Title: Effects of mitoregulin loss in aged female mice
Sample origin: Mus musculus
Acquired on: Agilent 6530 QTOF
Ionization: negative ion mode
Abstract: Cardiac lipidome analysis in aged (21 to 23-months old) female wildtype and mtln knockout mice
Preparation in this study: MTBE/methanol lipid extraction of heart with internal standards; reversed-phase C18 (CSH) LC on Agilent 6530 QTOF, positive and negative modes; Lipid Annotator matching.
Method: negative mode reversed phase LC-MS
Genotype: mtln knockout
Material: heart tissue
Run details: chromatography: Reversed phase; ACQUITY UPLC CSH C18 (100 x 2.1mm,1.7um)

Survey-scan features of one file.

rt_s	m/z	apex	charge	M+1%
839	378.3	4.5e2	-	-
840	179.1	5.1e2	-	-
840	233.0	3.2e2	-	-
840	103.0	4.0e2	-	-
840	491.4	3.3e2	-	-
845	194.9	4.5e2	-	-
852	958.9	5.5e2	1	57
854	802.6	2.7e2	-	-
856	325.2	2.5e2	-	-
857	788.5	2.9e2	-	-
863	179.1	5.2e2	-	-
864	103.0	4.5e2	-	-
864	249.0	4.4e2	-	-
864	491.4	3.6e2	-	-
864	175.0	2.5e2	-	-
865	119.0	2.8e2	-	-
866	855.6	2.7e2	-	-
869	194.9	4.3e2	-	-
873	805.6	3.4e2	-	-
873	378.3	3.0e2	-	-
874	766.5	5.1e2	-	-
874	830.6	4.0e2	-	-
874	772.5	3.3e2	-	-
874	958.9	3.7e2	-	-
874	827.6	3.5e2	-	-
874	876.6	3.3e2	-	-
874	262.9	3.2e2	-	-
874	832.6	3.1e2	-	-
874	748.5	3.0e2	-	-
874	853.6	2.8e2	-	-
875	778.6	3.9e2	-	-
877	130.0	2.8e2	-	-
882	834.6	3.8e2	-	-
884	772.5	4.1e2	-	-
884	865.7	3.0e2	-	-
884	874.6	4.0e2	-	-
884	352.7	2.3e2	-	-
885	802.6	5.2e2	-	-
885	831.6	2.7e2	-	-
886	841.7	2.7e2	-	-
886	775.5	3.8e2	-	-
886	867.7	3.2e2	-	-
887	1324.2	4.2e2	1	105
887	832.6	4.2e2	-	-
888	853.7	3.1e2	-	-
889	830.6	4.1e2	-	-
889	378.3	3.0e2	-	-
891	100.9	3.3e2	-	-
891	891.8	2.7e2	-	-
892	881.7	3.4e2	-	-
892	869.8	2.7e2	-	-
892	905.8	2.3e2	-	-
893	879.7	3.7e2	-	-
893	162.8	3.0e2	-	-
893	197.8	2.9e2	-	-
894	893.8	3.4e2	-	-
894	919.8	2.8e2	-	-
894	895.8	3.8e2	-	-
895	380.7	5.3e2	-	-
895	907.8	3.7e2	-	-
895	881.7	3.6e2	-	-
896	921.8	3.3e2	-	-
896	909.8	3.3e2	-	-
897	897.8	2.7e2	-	-
898	379.7	3.4e2	-	-
899	923.8	3.0e2	-	-
901	252.8	2.5e2	-	-
902	471.6	2.7e2	-	-
904	341.9	3.6e2	-	-
904	963.8	2.6e2	-	-
908	130.0	3.7e2	-	-
916	446.6	4.6e2	-	-
916	184.9	2.8e2	-	-
917	194.9	3.5e2	-	-
923	448.6	3.4e2	-	-
937	130.0	3.6e2	-	-
940	103.0	2.7e2	-	-
943	852.6	2.9e2	-	-
948	181.1	5.3e2	-	-
949	249.0	2.4e2	-	-
957	852.6	2.5e2	-	-
958	854.6	2.7e2	-	-
959	249.0	3.1e2	-	-
979	249.0	2.7e2	-	-
980	446.6	3.0e2	-	-
980	854.6	2.5e2	-	-
992	446.6	2.6e2	-	-
1004	854.6	2.1e2	-	-
1006	446.6	2.5e2	-	-
1014	147.0	2.7e2	-	-
1026	311.2	4.9e2	-	-
1031	325.2	4.7e2	-	-
1033	355.9	2.2e2	-	-
1037	249.0	3.3e2	-	-
1045	378.3	4.4e2	-	-
1046	380.7	4.8e2	-	-
1046	339.2	3.7e2	-	-
1047	379.3	5.3e2	-	-
1048	446.6	2.9e2	-	-
1050	355.9	2.9e2	-	-
1051	491.4	3.6e2	-	-
1059	384.9	4.5e2	-	-
1059	452.9	3.6e2	-	-
1069	211.9	2.5e2	-	-
